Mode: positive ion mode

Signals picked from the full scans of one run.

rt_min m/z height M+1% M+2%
1.59 130.053 5.0e1 - -
1.59 170.089 2.1e1 - -
1.60 229.988 1.1e1 - -
1.61 322.592 1.7e1 - -
1.62 228.973 2.9e1 - -
1.62 140.989 6.0e0 - -
1.62 113.965 3.5e1 - -
1.63 160.109 7.1e0 - -
1.64 166.061 2.8e1 14 -
1.64 323.094 1.7e1 - -
1.64 201.968 1.0e1 - -
1.65 121.067 1.7e1 - -
1.67 322.596 3.3e1 - -
1.67 157.998 6.4e0 - -
1.67 158.966 3.6e1 - -
1.67 643.174 2.7e1 - -
1.68 514.148 1.9e1 - -
1.69 323.094 1.7e1 - -
1.69 114.974 9.1e0 - -
1.70 139.969 7.1e0 - -
1.71 185.995 8.2e0 - -
1.71 338.111 6.1e0 - -
1.72 142.959 6.2e0 - -
1.73 130.051 2.6e1 - -
1.73 143.966 2.3e1 - -
1.73 201.955 6.9e0 - -
1.73 313.577 9.1e0 - -
1.78 130.054 2.7e1 - -
1.78 143.959 2.0e1 - -
1.78 135.951 9.1e0 - -
1.78 139.962 7.1e0 - -
1.80 155.007 1.7e1 - -
1.80 129.022 6.1e0 - -
1.80 112.958 6.1e0 - -
1.81 330.069 3.3e1 - -
1.82 130.973 2.0e1 - -
1.82 115.042 1.0e1 - -
1.83 135.944 8.1e0 - -
1.84 297.109 8.4e0 - -
1.84 128.952 2.3e1 - -
